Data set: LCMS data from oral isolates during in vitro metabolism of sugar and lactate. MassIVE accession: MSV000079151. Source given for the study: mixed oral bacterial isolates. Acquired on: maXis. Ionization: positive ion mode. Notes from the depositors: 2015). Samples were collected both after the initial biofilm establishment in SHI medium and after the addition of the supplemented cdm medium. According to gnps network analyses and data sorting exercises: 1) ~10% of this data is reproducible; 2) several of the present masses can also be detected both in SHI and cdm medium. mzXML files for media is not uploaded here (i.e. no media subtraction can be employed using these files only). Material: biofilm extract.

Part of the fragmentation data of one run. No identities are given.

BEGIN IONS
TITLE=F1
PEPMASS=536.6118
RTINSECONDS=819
536.610 999
534.595 388
534.501 200
534.548 179
284.330 159
129.987 154
473.809 152
144.058 150
520.491 150
466.121 145
264.060 141
264.270 139
495.373 139
201.173 136
452.197 136
109.102 134
300.298 134
534.127 132
277.244 129
516.440 129
238.161 125
381.141 123
237.139 118
281.288 118
282.279 118
533.389 116
105.070 111
270.306 111
226.957 109
229.075 109
286.223 109
496.953 109
282.320 107
499.414 107
116.055 104
247.132 104
END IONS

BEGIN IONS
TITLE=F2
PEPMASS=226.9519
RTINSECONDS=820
141.000 999
97.100 956
208.214 912
90.977 869
158.960 840
116.955 782
211.098 739
114.127 666
167.186 608
225.137 579
116.972 565
211.127 391
111.078 333
END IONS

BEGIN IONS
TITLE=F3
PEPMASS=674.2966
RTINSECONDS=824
674.292 999
314.067 464
282.094 311
671.513 267
398.156 250
283.098 233
150.130 231
372.104 231
585.521 226
164.145 197
468.113 185
191.156 182
384.007 175
217.106 173
172.114 168
589.535 168
212.103 156
316.069 153
137.078 151
197.973 151
588.526 146
210.094 143
348.051 143
494.287 143
672.529 136
134.096 134
304.225 134
173.078 131
399.172 131
670.327 131
260.090 129
228.234 126
284.086 126
311.301 124
338.157 124
464.106 124
END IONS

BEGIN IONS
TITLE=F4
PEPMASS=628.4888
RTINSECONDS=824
560.499 999
561.502 512
150.128 308
562.508 260
134.094 201
626.567 108
626.432 107
587.435 103
173.082 102
625.546 98
338.191 95
625.299 84
490.855 83
226.963 78
145.990 77
569.447 71
102.091 70
544.351 70
136.121 69
283.167 69
324.297 66
522.591 66
217.098 65
292.162 64
116.055 63
296.266 63
310.280 63
213.148 62
341.161 62
425.066 61
362.927 59
429.860 59
560.431 59
624.496 59
173.115 56
343.215 56
END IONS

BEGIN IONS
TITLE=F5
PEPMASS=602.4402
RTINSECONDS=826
150.128 999
602.439 307
599.453 205
600.480 165
600.553 147
600.444 146
600.461 122
173.080 90
434.270 86
136.107 82
549.326 82
164.145 81
378.190 81
469.366 81
170.959 78
116.053 77
314.226 76
366.151 74
564.325 74
151.034 72
151.134 72
207.067 70
406.341 70
135.105 69
558.201 69
560.420 69
418.376 68
545.470 68
562.044 68
136.130 66
225.075 64
322.139 64
399.240 64
561.512 62
599.545 62
226.953 61
END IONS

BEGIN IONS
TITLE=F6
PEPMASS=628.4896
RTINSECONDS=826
560.499 999
150.129 604
561.504 362
173.080 302
626.563 221
477.405 141
194.111 114
626.462 114
151.112 111
200.186 111
158.960 104
211.067 104
324.200 99
308.300 96
332.222 95
511.378 92
137.132 87
270.969 84
163.147 83
199.146 83
493.386 83
172.116 81
368.076 81
151.132 80
176.126 78
201.958 78
212.158 78
341.172 78
478.403 78
584.409 75
625.546 74
340.199 72
245.914 71
612.460 71
344.153 69
354.902 69
END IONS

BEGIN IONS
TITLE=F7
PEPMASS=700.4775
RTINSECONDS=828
700.472 999
640.446 195
528.329 194
226.946 173
136.113 167
563.544 151
150.129 148
588.349 148
303.139 125
135.001 121
529.331 117
561.507 115
320.149 114
256.129 110
246.144 105
302.141 105
641.452 104
416.209 101
184.076 96
697.752 89
274.141 84
283.257 82
498.899 82
165.049 78
190.098 78
257.143 76
477.203 76
528.390 76
696.669 76
158.967 75
115.107 73
121.099 73
590.342 72
186.202 71
427.147 71
697.568 71
END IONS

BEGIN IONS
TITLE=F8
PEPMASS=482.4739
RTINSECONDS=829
240.233 999
482.474 891
242.250 666
480.519 378
241.233 229
441.293 199
479.361 175
479.432 164
213.243 161
451.479 153
480.456 138
243.254 132
212.199 116
268.261 116
184.212 111
440.128 108
213.210 105
200.183 98
226.244 98
439.363 98
480.356 97
240.801 95
408.165 95
442.300 92
224.198 90
201.187 85
297.299 85
346.876 85
258.031 84
443.329 84
123.117 82
199.182 82
478.460 82
200.946 80
210.223 80
435.005 80
END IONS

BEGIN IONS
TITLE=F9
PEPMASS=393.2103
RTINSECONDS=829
393.209 999
158.962 178
381.200 105
365.291 99
198.139 98
362.129 96
246.217 89
391.303 84
384.401 80
226.949 77
391.169 77
390.402 70
390.367 65
184.888 61
322.254 61
END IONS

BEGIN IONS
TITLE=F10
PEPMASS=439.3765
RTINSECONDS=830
439.375 999
169.989 54
289.238 54
371.157 50
116.053 47
170.995 43
437.170 42
163.148 41
387.392 40
123.114 38
437.319 38
276.185 37
240.088 37
420.337 36
121.104 35
241.159 35
437.358 35
245.072 34
111.845 33
158.965 32
405.387 32
270.977 31
397.369 30
421.332 29
396.148 28
436.488 28
436.296 28
435.295 27
397.341 25
217.191 24
354.238 24
436.371 24
END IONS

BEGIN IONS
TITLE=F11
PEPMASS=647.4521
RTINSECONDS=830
647.458 999
150.130 406
644.603 388
645.448 324
588.523 269
535.324 251
264.268 230
645.503 210
609.391 208
321.232 194
645.536 189
517.327 182
136.111 157
645.622 157
172.117 153
319.025 153
349.270 150
200.953 148
291.116 146
204.085 144
173.083 139
123.112 137
405.199 135
217.100 130
517.078 128
605.464 128
645.406 125
394.194 123
644.000 123
515.988 121
586.432 121
507.367 116
151.134 114
545.503 114
443.375 112
630.419 112
END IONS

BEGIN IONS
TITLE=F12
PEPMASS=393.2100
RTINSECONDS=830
393.207 999
158.965 212
167.992 121
109.104 116
197.137 116
226.950 108
163.112 104
391.204 104
322.979 102
320.238 101
391.307 97
223.109 89
224.231 88
325.132 82
390.213 80
377.266 71
391.248 71
243.215 67
379.310 65
166.988 50
159.156 47
302.239 47
END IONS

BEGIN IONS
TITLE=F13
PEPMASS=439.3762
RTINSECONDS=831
439.375 999
437.234 194
282.285 92
421.349 91
437.358 80
437.394 78
149.132 77
407.228 73
169.989 69
342.140 69
303.233 63
291.228 60
371.168 59
204.085 58
229.160 52
352.271 52
437.439 52
283.278 51
436.317 50
227.170 49
422.342 48
396.461 47
423.357 47
201.166 46
412.175 44
213.168 43
395.332 43
304.336 42
145.101 41
150.121 41
216.915 40
401.019 40
END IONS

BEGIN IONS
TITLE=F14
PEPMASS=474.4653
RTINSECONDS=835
310.309 999
474.462 171
311.313 115
472.386 92
172.114 80
472.490 69
472.105 63
137.018 52
324.903 48
458.372 44
122.094 42
435.316 41
169.103 40
427.395 39
137.093 39
471.465 39
472.316 39
162.137 37
267.180 36
364.166 35
471.304 35
135.004 35
150.126 35
199.182 35
472.757 35
435.287 34
148.026 33
310.361 33
338.121 33
198.133 33
341.194 33
433.346 31
423.079 30
321.190 29
310.951 29
416.258 29
END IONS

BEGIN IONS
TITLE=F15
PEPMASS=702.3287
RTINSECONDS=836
136.114 999
702.326 780
150.126 709
342.101 680
563.539 498
212.112 361
310.125 356
352.363 303
294.105 271
700.437 229
217.103 219
700.516 216
172.118 198
344.102 192
226.952 187
210.094 185
158.961 179
564.530 177
185.077 171
343.099 171
698.466 171
120.079 166
137.121 163
151.134 161
403.386 161
497.221 161
560.488 161
700.662 158
299.312 155
211.097 150
385.217 148
485.166 148
336.118 140
501.124 140
622.564 140
401.211 137
END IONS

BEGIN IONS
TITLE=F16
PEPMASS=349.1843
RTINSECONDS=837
349.184 999
142.120 19
317.066 19
156.138 14
303.150 12
347.291 12
305.156 11
306.123 11
347.165 11
321.168 11
150.126 10
150.919 10
344.304 10
212.141 9
258.994 9
314.142 9
346.257 8
161.831 8
347.357 8
165.146 7
347.317 6
END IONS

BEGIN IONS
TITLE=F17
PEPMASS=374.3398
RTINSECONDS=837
374.340 999
372.271 102
231.016 58
116.051 55
125.132 54
159.098 54
308.198 51
331.211 44
216.057 43
161.130 42
329.211 41
315.183 40
369.969 38
372.175 37
305.152 33
369.678 26
END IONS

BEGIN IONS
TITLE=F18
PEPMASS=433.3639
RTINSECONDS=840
433.360 999
226.951 222
263.243 147
361.153 145
387.983 129
431.421 120
105.076 114
167.994 112
294.938 112
345.121 110
172.119 106
134.099 104
252.881 104
140.049 100
279.093 98
326.095 98
226.981 96
431.253 96
304.968 91
431.355 87
234.039 83
373.349 83
250.151 79
400.215 79
414.319 73
430.430 71
431.326 62
270.935 52
END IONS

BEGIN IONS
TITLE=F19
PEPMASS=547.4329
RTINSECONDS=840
547.434 999
545.471 384
545.366 340
545.540 253
508.540 241
150.124 202
358.220 182
165.932 165
527.452 160
309.289 156
135.101 151
505.374 148
242.846 146
283.284 143
318.020 143
504.324 141
226.955 136
266.111 136
269.217 136
315.123 136
485.464 134
506.368 134
543.437 134
109.100 131
310.060 131
206.105 129
172.116 126
308.663 126
157.151 124
298.342 124
416.961 124
502.439 124
508.578 122
531.345 122
544.351 119
288.250 117
END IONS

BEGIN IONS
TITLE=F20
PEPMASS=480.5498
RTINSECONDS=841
480.549 999
240.231 307
242.244 295
478.437 240
217.105 166
478.341 128
310.320 119
188.152 105
271.889 104
243.246 102
253.233 96
451.225 90
204.051 89
241.227 81
435.366 78
479.018 78
442.307 77
191.145 74
212.193 74
214.154 72
442.135 72
271.279 71
288.230 69
357.253 69
206.097 68
213.203 68
477.342 68
268.333 66
318.005 65
419.342 65
441.316 65
461.330 65
315.257 62
354.191 62
268.268 60
END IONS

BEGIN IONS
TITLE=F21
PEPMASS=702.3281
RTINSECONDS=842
150.127 999
342.099 755
563.538 444
430.909 394
136.110 385
184.073 338
226.950 338
217.109 291
699.546 253
137.104 235
310.125 226
458.440 206
335.229 191
344.100 191
698.693 191
566.933 188
229.106 185
261.138 176
173.089 173
264.270 170
426.190 170
564.550 170
287.134 167
137.079 164
158.965 164
333.204 164
241.975 162
343.108 162
172.116 159
201.128 159
304.110 159
352.177 159
494.592 159
567.875 159
664.374 159
504.078 156
END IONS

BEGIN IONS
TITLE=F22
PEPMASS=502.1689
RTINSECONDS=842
461.334 999
463.351 718
464.344 355
462.344 326
500.525 241
499.338 225
500.269 225
459.326 216
500.426 214
131.094 149
297.298 149
309.986 149
161.135 143
499.409 143
443.341 132
95.085 129
280.201 125
446.322 120
116.053 118
199.188 118
284.290 118
359.311 116
184.889 114
349.241 114
466.362 112
310.309 109
473.406 109
365.877 107
463.285 105
437.235 103
139.116 100
151.132 100
163.058 100
338.340 100
463.407 100
465.381 100
END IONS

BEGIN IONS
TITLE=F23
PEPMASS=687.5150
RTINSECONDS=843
619.526 999
150.127 655
620.525 502
685.432 438
687.514 241
685.539 200
621.531 130
172.121 126
684.495 120
684.541 117
684.445 109
509.476 105
623.453 99
647.462 99
327.966 97
173.076 96
171.097 94
479.968 91
357.207 90
135.004 88
494.561 88
150.900 87
684.593 85
129.989 84
668.618 82
322.153 81
684.947 81
684.911 76
205.087 75
349.166 75
627.375 75
418.368 73
685.036 73
297.071 72
END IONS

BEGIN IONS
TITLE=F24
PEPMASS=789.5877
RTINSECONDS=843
789.588 999
184.075 335
150.128 258
787.597 206
787.551 181
217.101 158
787.698 144
785.591 142
203.154 140
749.567 135
787.766 135
282.946 113
588.545 111
151.130 103
498.268 103
743.678 103
221.151 101
745.484 98
116.055 96
216.066 96
642.570 96
670.451 96
261.134 95
380.218 93
786.019 93
492.315 91
146.977 90
506.286 90
434.984 88
523.312 88
619.548 88
525.379 87
768.627 87
204.088 85
356.290 85
643.503 85
END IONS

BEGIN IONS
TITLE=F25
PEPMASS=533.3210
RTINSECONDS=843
530.476 999
531.533 837
530.531 606
531.466 606
284.299 589
531.288 456
533.314 456
253.176 450
191.178 404
206.106 387
226.952 387
291.211 370
531.371 364
172.121 358
465.395 352
167.989 341
410.343 323
495.362 323
351.267 312
282.290 306
450.464 306
150.126 295
235.078 295
161.130 289
364.181 289
516.359 289
312.229 277
493.364 277
531.258 271
END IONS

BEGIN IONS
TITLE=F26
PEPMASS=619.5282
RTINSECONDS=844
619.526 999
616.569 758
150.128 756
540.007 547
617.567 538
455.988 505
393.967 468
475.993 376
617.455 329
411.981 310
558.017 294
331.955 253
477.992 248
436.064 206
270.005 204
331.928 199
415.974 185
206.981 176
391.976 174
351.991 165
145.087 160
512.373 158
136.111 153
476.408 148
457.974 146
332.186 144
283.285 141
579.364 141
284.942 139
325.287 139
540.967 139
413.980 137
558.506 137
172.115 134
289.255 134
352.936 134
END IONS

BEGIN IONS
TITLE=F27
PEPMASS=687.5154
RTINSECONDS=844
619.527 999
150.127 589
685.435 578
620.530 349
685.542 243
621.526 231
685.579 188
647.437 114
151.032 101
147.115 98
684.338 92
282.257 90
136.110 89
445.385 88
568.465 88
135.108 81
241.270 81
684.853 77
382.273 76
385.201 76
484.075 75
622.549 75
122.094 72
172.116 72
446.233 72
270.964 70
443.270 70
536.481 70
214.015 69
684.749 69
385.314 68
292.081 67
399.315 67
684.545 67
195.122 65
549.541 65
END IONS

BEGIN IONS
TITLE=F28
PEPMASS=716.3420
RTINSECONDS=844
150.129 999
716.335 863
356.112 681
151.132 231
357.116 218
578.545 213
324.140 211
713.653 171
163.005 162
212.107 144
289.008 144
388.085 144
173.071 142
449.333 142
655.592 142
174.119 138
434.216 135
124.032 131
163.150 131
125.092 129
279.203 127
431.297 127
714.383 127
358.098 124
512.923 122
222.081 115
356.163 115
377.874 113
712.491 113
556.556 111
714.465 109
172.112 107
179.139 107
224.162 107
714.556 107
136.116 104
END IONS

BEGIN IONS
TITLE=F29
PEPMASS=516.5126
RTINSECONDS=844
516.516 999
514.436 414
514.539 395
226.951 240
477.399 235
172.111 221
478.361 195
513.434 193
514.364 162
123.114 155
475.396 155
181.177 152
211.154 150
257.268 136
470.445 133
365.367 131
145.101 128
192.178 126
474.117 126
473.385 124
513.361 124
310.067 121
424.952 117
502.448 117
117.067 114
489.352 114
204.094 112
479.384 112
445.956 109
365.142 107
472.904 107
475.353 107
311.923 102
502.167 100
END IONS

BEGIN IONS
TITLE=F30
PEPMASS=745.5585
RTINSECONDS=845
745.556 999
709.381 218
675.609 188
150.129 184
743.598 175
742.610 136
184.071 127
701.429 124
200.952 122
676.606 114
619.523 111
620.526 110
172.118 104
742.507 102
440.363 90
539.149 90
217.106 88
621.516 86
674.612 86
163.076 85
627.230 83
686.563 82
136.112 81
175.153 81
189.139 81
197.134 81
621.467 81
270.977 79
275.134 79
379.237 79
608.845 79
255.929 78
322.743 78
372.884 78
148.118 77
173.078 77
END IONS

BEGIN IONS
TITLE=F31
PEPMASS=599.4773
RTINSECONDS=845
599.479 999
150.129 424
597.318 271
596.512 219
557.480 184
558.559 184
226.948 174
596.591 161
597.347 149
597.460 147
394.913 145
136.112 141
597.282 139
597.516 139
472.247 128
201.131 124
327.044 124
555.455 122
394.882 120
392.875 114
558.313 114
224.120 112
311.298 110
134.099 108
394.178 106
416.287 106
299.991 103
396.897 101
419.289 99
556.284 99
158.970 97
174.080 97
200.953 95
341.213 95
527.430 93
557.439 93
END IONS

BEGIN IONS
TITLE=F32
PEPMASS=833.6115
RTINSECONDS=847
833.600 999
173.078 343
795.472 310
794.449 299
796.460 260
150.130 250
217.104 176
762.557 172
775.554 169
602.278 167
146.986 165
830.623 148
396.180 144
668.608 139
358.307 137
579.259 137
776.563 137
200.942 132
350.268 132
172.115 130
764.539 130
830.557 130
226.947 127
294.932 127
116.052 125
265.061 125
784.589 125
814.480 125
665.339 123
388.160 121
470.286 121
623.329 121
683.433 121
157.141 118
189.147 118
226.115 118
END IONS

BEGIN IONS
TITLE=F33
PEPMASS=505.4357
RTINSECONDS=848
505.433 999
464.359 104
463.346 91
465.371 67
461.337 63
503.410 53
503.361 49
437.237 45
284.307 43
256.296 39
268.304 37
310.312 35
503.443 33
441.307 33
502.449 32
415.844 30
270.312 28
281.211 28
460.979 28
218.922 27
304.964 27
127.038 27
196.127 27
241.051 27
143.083 26
377.262 25
203.190 24
293.201 24
240.266 23
288.044 23
368.283 23
259.979 23
346.105 23
256.258 23
436.221 23
298.070 22
END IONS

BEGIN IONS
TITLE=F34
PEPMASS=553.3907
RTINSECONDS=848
553.391 999
550.629 523
551.628 207
551.542 175
550.549 147
298.345 131
551.342 120
551.378 97
369.188 96
254.286 93
313.178 92
551.410 87
116.052 69
270.322 67
316.166 65
310.305 64
506.557 64
282.317 62
172.119 57
550.433 57
284.273 56
488.393 56
510.478 55
226.951 54
352.913 52
386.295 51
509.319 51
510.382 51
191.186 48
264.270 48
512.355 48
467.376 47
524.362 47
420.879 45
261.129 44
281.151 44
END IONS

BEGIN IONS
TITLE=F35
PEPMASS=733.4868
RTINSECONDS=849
733.483 999
150.128 400
589.553 343
279.082 294
591.572 252
730.583 171
730.524 170
561.339 160
184.074 159
283.265 151
204.086 150
235.095 135
205.087 133
467.177 128
621.356 118
262.081 116
172.117 115
261.073 106
590.551 106
362.929 104
173.084 102
731.521 102
135.004 101
287.818 100
317.154 98
261.183 88
617.394 88
731.728 88
128.153 85
622.359 83
453.176 82
218.940 80
233.087 78
187.072 76
251.100 76
564.335 76
END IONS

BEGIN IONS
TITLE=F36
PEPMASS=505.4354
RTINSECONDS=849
505.433 999
465.357 141
463.351 124
503.431 116
502.447 113
464.358 80
256.261 74
462.341 72
213.168 69
461.340 68
239.154 66
308.320 62
281.151 62
296.290 61
373.245 59
379.922 59
467.345 59
437.236 58
459.361 58
311.322 57
467.269 56
467.204 54
502.314 52
435.299 51
457.350 51
240.270 50
441.370 50
225.090 49
419.297 49
171.970 48
235.884 48
133.068 47
151.137 47
226.947 47
310.314 47
418.283 47
END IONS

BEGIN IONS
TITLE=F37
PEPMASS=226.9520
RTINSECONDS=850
158.966 999
184.208 648
168.144 567
208.136 558
197.112 540
196.101 513
166.163 477
107.062 450
184.103 450
185.218 369
68.073 324
210.088 297
211.124 234
END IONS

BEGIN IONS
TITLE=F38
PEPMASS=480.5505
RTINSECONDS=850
480.550 999
478.448 126
310.317 105
240.230 93
478.503 80
478.294 67
275.244 65
464.515 54
261.132 53
478.260 53
109.100 52
338.985 51
366.372 50
449.333 48
160.108 48
477.378 48
173.128 44
355.378 44
183.114 43
437.232 43
413.275 42
187.146 42
256.078 42
425.296 42
172.118 41
478.334 41
240.066 40
286.307 40
342.044 40
217.103 39
224.159 39
451.455 38
212.196 37
312.898 37
477.531 37
436.192 36
END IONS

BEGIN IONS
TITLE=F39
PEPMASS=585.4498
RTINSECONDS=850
585.446 999
175.071 104
583.414 84
529.384 82
151.132 77
511.377 75
150.126 55
214.128 55
583.456 53
383.305 53
388.242 50
530.427 46
379.919 45
217.182 45
278.209 43
385.201 43
546.503 43
172.114 43
417.347 43
552.203 43
277.181 42
218.128 41
247.170 41
307.297 41
310.308 41
374.873 41
418.356 41
136.111 40
203.071 40
306.018 40
583.262 40
416.331 39
226.948 36
111.107 36
545.558 36
571.458 36
END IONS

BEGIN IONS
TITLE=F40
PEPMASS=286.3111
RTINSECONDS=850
286.310 999
136.113 132
284.295 132
180.086 118
269.270 103
216.920 100
133.068 83
284.129 72
245.115 71
268.291 67
239.151 62
217.101 56
END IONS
